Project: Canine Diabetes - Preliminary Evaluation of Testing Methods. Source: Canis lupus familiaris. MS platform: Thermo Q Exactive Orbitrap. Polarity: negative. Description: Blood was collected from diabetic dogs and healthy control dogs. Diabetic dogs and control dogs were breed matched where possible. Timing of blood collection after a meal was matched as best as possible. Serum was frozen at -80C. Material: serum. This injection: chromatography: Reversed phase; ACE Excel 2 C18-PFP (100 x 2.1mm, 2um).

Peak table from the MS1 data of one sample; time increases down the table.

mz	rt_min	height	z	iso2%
405.1916	10.07	2.3e5	1	-
395.1628	10.07	1.6e5	1	34
164.9272	10.08	4.5e5	-	-
166.9242	10.08	1.5e5	-	-
239.0923	10.09	5.7e5	1	-
88.9877	10.10	5.8e5	-	-
88.0036	10.10	1.2e5	-	-
257.1393	10.10	3.3e5	1	-
244.9946	10.13	2.7e5	1	10
253.0503	10.13	1.7e5	1	-
485.1775	10.13	1.2e5	1	-
146.9610	10.15	1.7e5	-	-
164.9569	10.15	9.4e4	-	-
494.2582	10.17	2.4e5	1	-
276.1272	10.17	2.1e5	1	-
453.1766	10.17	1.7e5	1	5
104.9537	10.19	1.9e5	-	-
223.0974	10.21	2.1e5	1	-
239.0018	10.21	1.0e5	1	-
496.2740	10.23	2.0e5	1	-
347.2437	10.23	2.1e5	1	-
242.9432	10.25	5.1e5	-	-
187.0975	10.27	1.2e5	1	-
138.0197	10.27	2.5e5	1	-
158.9785	10.28	1.7e5	-	-
310.9308	10.28	1.1e5	-	-
178.9489	10.28	9.8e4	-	-
213.1132	10.29	3.7e5	1	-
96.9693	10.29	3.3e5	-	-
244.9946	10.29	1.5e5	-	-
319.1298	10.29	1.2e5	1	-
304.9138	10.29	1.1e5	-	-
185.1182	10.31	1.2e5	1	-
247.0949	10.32	1.4e5	1	-
271.1549	10.32	1.0e5	1	-
181.1234	10.32	1.4e5	1	-
437.2154	10.34	3.2e5	1	7
405.2047	10.34	1.6e5	1	45
383.1345	10.34	1.3e5	1	-
169.0865	10.34	1.1e5	-	-
209.0852	10.34	3.8e5	1	5
259.1548	10.34	2.1e5	1	-
367.1395	10.34	1.3e5	1	-
215.1286	10.34	1.7e5	1	-
496.2738	10.35	1.9e5	-	-
163.0764	10.35	1.2e5	1	-
265.1079	10.35	1.0e5	-	-
240.9787	10.37	3.7e5	1	5
449.2755	10.38	1.2e5	1	-
211.0975	10.41	1.1e5	1	-
225.1131	10.42	3.6e5	1	-
367.2122	10.42	1.4e5	1	-
180.9730	10.42	3.7e5	-	-
215.1286	10.44	5.7e5	1	-
145.0518	10.44	1.5e5	1	-
110.0359	10.44	1.3e5	-	-
124.0516	10.44	1.0e5	-	-
248.1290	10.44	2.0e5	1	-
146.9660	10.44	1.1e5	-	-
227.1288	10.44	5.5e5	1	-
498.2895	10.45	2.6e5	1	8
415.1972	10.45	1.4e5	1	-
405.1766	10.45	9.8e4	1	-
449.2756	10.47	6.3e5	1	5
439.2466	10.47	2.2e5	1	32
429.2128	10.47	1.1e5	1	-
273.0491	10.48	2.8e5	1	-
275.0900	10.49	7.0e5	1	2
337.0603	10.49	1.3e5	1	-
119.9470	10.49	1.2e5	-	-
197.9631	10.49	9.9e4	-	-
225.1131	10.51	1.5e5	1	-
301.0717	10.51	9.6e4	1	-
353.2331	10.52	1.2e5	1	-
329.2331	10.52	1.4e5	1	-
287.1398	10.53	1.6e5	1	-
661.3590	10.53	1.1e5	1	11
181.0870	10.54	4.5e5	1	-
254.9790	10.55	3.9e5	1	8
310.1635	10.55	1.3e5	1	-
168.0302	10.55	6.2e5	1	1
248.9603	10.55	1.8e5	-	-
173.1182	10.55	1.2e5	1	-
237.1131	10.55	9.9e4	1	-
367.1395	10.56	4.2e5	1	-
185.1182	10.59	1.0e5	1	-
449.2757	10.59	6.0e5	1	4
439.2467	10.59	1.8e5	1	37
496.2738	10.59	1.2e5	1	-
225.0226	10.59	9.4e4	1	-
180.8996	10.60	1.2e5	-	-
183.1025	10.60	1.1e5	1	-
234.9836	10.60	2.6e5	-	-
236.9804	10.60	1.0e5	-	-
227.1288	10.62	5.7e5	1	-
190.9284	10.62	7.4e5	-	-
391.2125	10.64	1.3e5	1	-
187.0975	10.64	1.9e5	1	-
169.0870	10.64	1.2e5	1	-
143.1077	10.64	1.1e5	-	-
628.2470	10.65	1.4e5	1	-
634.2639	10.65	1.1e5	1	-
556.2475	10.66	1.1e5	1	-
257.1123	10.67	1.3e5	-	-
229.0538	10.67	1.1e5	1	-
335.1247	10.67	6.7e5	1	3
183.0925	10.68	1.4e5	1	-
322.0807	10.68	1.5e5	1	-
227.0824	10.68	1.2e5	1	-
115.0399	10.70	5.7e5	1	-
361.1267	10.70	2.0e5	1	-
177.0918	10.70	1.7e5	1	-
373.1687	10.71	1.1e5	1	-
227.1288	10.74	1.8e5	1	-
92.0250	10.74	2.4e5	1	-
85.0039	10.75	4.4e5	-	-
130.0411	10.75	9.8e4	-	-
225.1495	10.75	1.3e5	1	-
437.2154	10.76	1.0e5	1	-
628.2470	10.79	1.6e5	-	-
556.2477	10.79	1.3e5	1	-
634.2638	10.79	1.1e5	1	-
160.8420	10.80	4.7e5	1	90
164.8360	10.80	1.4e5	-	-
336.6569	10.81	9.8e4	-	-
496.2738	10.82	9.3e4	1	-
88.9876	10.82	2.8e5	-	-
285.0800	10.83	1.1e5	1	-
265.0174	10.84	2.0e5	1	-
169.0869	10.84	9.3e4	-	-
88.9876	10.85	2.0e5	-	-
134.0071	10.86	1.5e5	-	-
265.1077	10.87	1.3e5	-	-
92.0066	10.87	2.2e5	-	-
239.1288	10.87	1.0e5	1	-
229.1444	10.87	5.8e5	-	-
290.0950	10.87	2.1e5	1	-
326.1274	10.87	1.6e5	1	-
428.0847	10.87	1.2e5	1	-
288.0982	10.88	6.6e5	-	-
366.1142	10.88	5.4e5	1	2
360.0975	10.88	5.4e5	1	-
461.2868	10.88	4.3e5	1	5
315.1173	10.88	3.8e5	1	-
276.1449	10.88	3.6e5	1	-
266.1164	10.88	1.7e5	-	-
376.0695	10.88	1.6e5	1	31
84.0811	10.88	1.4e5	-	-
157.0640	10.88	1.4e5	-	-
328.1158	10.88	1.0e5	1	-
356.0127	10.88	1.0e5	1	61
146.9386	10.90	5.1e5	-	-
383.1344	10.90	1.4e5	1	23
187.1339	10.91	1.5e5	1	-
120.0567	10.91	9.7e4	-	-
119.9470	10.92	1.4e5	-	-
351.0760	10.93	1.3e5	1	-
197.9631	10.93	1.0e5	-	-
309.1705	10.93	9.5e4	1	-
357.0930	10.93	1.0e5	1	-
88.9876	10.93	3.1e5	-	-
556.3252	10.95	3.9e5	1	-
397.2204	10.95	3.9e5	1	4
365.2097	10.95	1.8e5	1	30
166.0872	10.95	1.4e5	1	-
251.1286	10.96	2.9e5	1	-
241.1444	10.96	2.3e5	1	-
87.0083	10.96	2.6e5	1	-
229.1443	10.99	3.0e5	1	-
395.1821	10.99	1.1e5	1	-
129.9758	11.01	1.9e5	-	-
449.2756	11.06	3.6e5	1	5
229.1443	11.06	1.8e5	1	-
439.2468	11.06	1.5e5	1	-
258.9156	11.06	9.1e4	-	-
365.2098	11.07	1.8e5	1	34
397.2205	11.07	4.2e5	1	4
180.0794	11.11	9.2e4	-	-
179.0712	11.11	1.5e5	-	-
251.1287	11.12	1.9e5	1	-
241.1444	11.12	9.8e4	1	-
102.9566	11.13	4.9e5	-	-
307.1299	11.14	1.9e5	1	-
239.0595	11.16	2.1e5	-	-
298.9427	11.18	3.3e5	1	5
288.1451	11.18	3.2e5	1	-
214.0720	11.18	1.6e5	1	-
185.1182	11.21	1.0e5	-	-
237.0743	11.21	1.2e5	1	-
243.1023	11.23	9.3e4	1	-
88.9877	11.24	1.4e5	-	-
227.1288	11.28	4.0e5	1	-
214.0721	11.29	2.0e5	1	-
288.1452	11.30	2.7e5	1	-
171.0664	11.30	1.1e5	1	-
290.1972	11.31	1.5e5	-	-
253.1444	11.31	1.0e5	1	-
187.1339	11.31	2.0e5	1	-
275.0594	11.33	3.0e5	1	5
146.9660	11.38	1.3e5	-	-
113.9889	11.39	1.8e5	-	-
462.0696	11.41	1.1e5	-	-
349.1019	11.41	2.1e5	1	-
221.0820	11.41	3.3e5	1	-
395.0847	11.41	1.0e5	-	-
122.0361	11.42	1.6e5	-	-
366.0495	11.42	1.1e5	-	-
300.1005	11.42	5.4e5	-	-
400.0985	11.42	4.2e5	-	-
613.2078	11.42	1.6e5	1	-
838.3530	11.42	1.4e5	1	-
322.0826	11.42	7.5e5	1	32
91.0547	11.42	4.7e5	-	-
302.0977	11.42	2.2e5	-	-
310.1295	11.42	2.1e5	1	-
410.0533	11.42	1.5e5	-	-
619.2243	11.42	1.5e5	1	-
389.9960	11.42	1.4e5	-	-
360.1111	11.42	1.3e5	1	-
394.0818	11.43	5.5e5	-	-
362.1004	11.43	1.6e5	-	-
391.9936	11.43	9.8e4	-	-
93.0074	11.43	1.1e5	-	-
301.1045	11.43	8.9e4	-	-
315.1807	11.44	1.9e5	-	-
590.2482	11.44	5.1e5	1	8
211.1342	11.45	9.6e4	-	-
629.2591	11.45	4.6e5	1	8
142.0659	11.45	2.7e5	1	-
92.0066	11.45	2.5e5	-	-
363.0903	11.45	1.5e5	1	-
100.0037	11.45	1.2e5	-	-
401.1105	11.45	9.2e4	-	-
361.0938	11.45	4.0e5	-	-
339.1115	11.45	3.4e5	1	36
439.1094	11.45	2.8e5	1	-
186.0561	11.45	2.6e5	1	-
349.1399	11.45	2.1e5	1	-
399.1223	11.45	1.2e5	1	-
255.1599	11.45	1.2e5	1	-
433.0929	11.46	2.8e5	1	-
163.0625	11.46	1.1e5	-	-
449.0653	11.46	1.1e5	1	45
119.9470	11.48	1.5e5	-	-
248.9802	11.50	2.8e5	1	-
294.9856	11.50	1.2e5	-	-
122.0361	11.50	1.0e5	-	-
136.0516	11.50	9.2e4	-	-
243.1599	11.50	3.5e5	1	-
166.9242	11.50	1.0e5	-	-
197.9631	11.52	1.1e5	-	-
104.9537	11.52	1.9e5	-	-
277.1443	11.52	1.5e5	1	-
83.0246	11.54	5.4e5	1	-
88.9877	11.54	1.6e5	-	-
110.0359	11.54	9.5e4	-	-
89.0240	11.55	1.7e5	-	-
513.2450	11.56	1.5e5	1	6
92.0250	11.58	2.1e5	-	-
180.1029	11.62	3.4e5	1	-
93.0074	11.64	9.2e4	-	-
253.1444	11.66	1.8e5	1	-
397.2205	11.66	3.5e5	1	-
365.2098	11.66	1.4e5	-	-
584.3567	11.70	1.1e5	1	7
331.2497	11.70	1.0e5	1	-
482.2944	11.71	1.1e5	1	8
180.8996	11.71	9.9e4	-	-
102.9566	11.72	5.1e5	-	-
146.9660	11.72	1.6e5	-	-
180.9730	11.72	3.6e5	-	-
214.0873	11.73	9.0e4	1	-
311.1863	11.77	1.9e5	1	-
88.9877	11.78	1.3e5	-	-
325.2018	11.81	1.1e5	1	-
311.2227	11.85	1.3e5	1	-
207.1389	11.86	1.6e5	1	-
201.9912	11.87	1.6e5	1	29
88.9877	11.87	9.2e4	-	-
331.2490	11.89	1.1e5	1	-
307.1549	11.90	9.3e4	1	-
314.1608	11.96	1.5e5	1	-
240.0877	11.96	9.0e4	1	-
257.1758	12.00	1.1e5	1	-
309.1707	12.01	4.4e5	1	2
214.0873	12.05	1.3e5	1	-
236.1056	12.11	1.4e5	1	-
221.1543	12.11	1.2e5	1	-
361.1631	12.11	3.9e5	1	3
329.1523	12.11	1.3e5	1	29
207.1389	12.19	2.6e5	1	-
129.9758	12.29	2.6e5	-	-
107.0361	12.30	1.4e5	-	-
136.8946	12.30	1.0e5	-	-
248.9603	12.30	1.9e5	-	-
435.2961	12.33	3.0e5	1	6
425.2676	12.33	1.1e5	1	33
92.0250	12.39	1.3e5	-	-
378.2412	12.42	1.5e5	1	-
309.1707	12.42	2.3e5	1	-
277.1806	12.42	9.4e4	1	-
92.0250	12.48	1.3e5	-	-
271.1914	12.48	9.5e4	1	-
498.2626	12.48	2.9e5	1	-
112.9985	12.49	1.7e5	-	-
92.0250	12.49	1.3e5	-	-
309.1707	12.51	4.2e5	1	-
562.3148	12.51	1.7e5	1	-
785.4737	12.53	1.9e5	1	43
374.2440	12.54	7.2e5	1	3
112.9985	12.54	1.6e5	-	-
437.2404	12.54	1.2e5	1	-
93.0074	12.54	9.3e4	-	-
654.3024	12.55	1.2e5	1	-
488.2379	12.55	1.1e5	-	-
512.2992	12.56	2.0e5	1	-
191.1077	12.57	4.6e5	1	-
474.2624	12.58	1.6e5	1	-
307.1162	12.60	1.1e5	1	-
500.2779	12.60	1.1e5	1	-
435.2499	12.61	2.0e5	1	-
498.2626	12.61	4.6e5	1	-
146.9659	12.63	1.5e5	-	-
654.3024	12.68	1.8e5	1	9
576.2861	12.68	1.2e5	1	43
112.9986	12.68	1.6e5	-	-
92.0250	12.68	1.2e5	-	-
315.2538	12.70	3.9e5	1	4
412.9663	12.70	5.1e5	1	-
368.9762	12.70	2.5e5	-	-
239.1288	12.73	1.3e5	1	-
500.2784	12.75	1.3e5	1	7
361.1631	12.76	5.9e5	1	4
393.1008	12.76	1.7e5	1	-
329.1522	12.76	1.3e5	1	31
92.0250	12.77	1.4e5	-	-
99.9255	12.77	2.0e5	-	-
313.0783	12.79	4.2e5	1	14
538.3148	12.80	6.2e5	1	7
347.1837	12.82	1.0e5	1	-
107.0361	12.86	2.2e5	-	-
145.0517	12.86	1.2e5	-	-
110.0359	12.86	1.1e5	-	-
476.2780	12.88	4.3e5	1	6
500.2782	12.91	7.1e5	1	5
90.9332	12.91	9.0e4	-	-
524.2779	12.92	5.6e5	1	6
249.1130	12.93	1.4e5	1	-
93.0074	12.93	1.0e5	-	-
263.1651	12.94	1.4e5	1	-
383.2413	12.95	3.1e5	1	-
351.2306	12.95	1.2e5	1	37
285.2070	12.95	1.1e5	1	-
118.9236	12.95	1.0e5	-	-
632.3180	12.97	2.7e5	1	8
636.2607	12.97	1.1e5	1	13
165.8944	12.98	2.0e5	-	-
554.3018	12.98	1.8e5	1	38
295.1549	12.99	2.7e5	1	-
163.8973	12.99	5.7e5	-	-
656.3181	12.99	1.7e5	1	8
578.3020	12.99	1.2e5	1	36
612.3304	13.00	5.4e5	1	9
293.2120	13.00	1.0e5	1	-
99.9254	13.03	2.4e5	-	-
544.2654	13.04	1.9e5	1	-
568.2654	13.04	9.7e4	1	-
526.3161	13.04	1.4e5	1	-
255.1600	13.08	1.3e5	1	-
119.9075	13.10	4.3e5	-	-
121.9046	13.10	1.3e5	-	-
161.0456	13.10	9.9e4	-	-
656.3180	13.12	2.3e5	1	-
660.2611	13.12	1.2e5	1	20
265.1476	13.12	3.8e5	-	-
633.3213	13.12	2.1e5	1	-
578.3018	13.12	1.7e5	1	36
109.0406	13.12	1.6e5	-	-
636.2609	13.12	3.7e5	1	14
107.0361	13.12	1.3e5	-	-
174.9259	13.12	1.2e5	1	-
129.9363	13.13	7.2e5	-	-
554.3019	13.13	4.8e5	1	34
504.3035	13.13	1.7e5	1	-
294.1790	13.13	1.5e5	-	-
147.9268	13.13	9.5e4	-	-
632.3180	13.13	6.4e5	-	-
526.2933	13.13	2.8e5	1	-
89.0240	13.15	1.2e5	-	-
279.1963	13.15	1.8e5	1	-
99.9254	13.18	2.4e5	-	-
224.0927	13.18	2.7e5	1	-
266.1031	13.18	8.9e4	1	-
295.2275	13.19	2.0e5	1	-
112.9986	13.20	1.5e5	-	-
614.3459	13.21	3.2e5	1	9
140.9861	13.21	1.9e5	-	-
277.1805	13.23	2.7e5	1	-
119.9469	13.23	1.1e5	-	-
146.9659	13.24	1.1e5	-	-
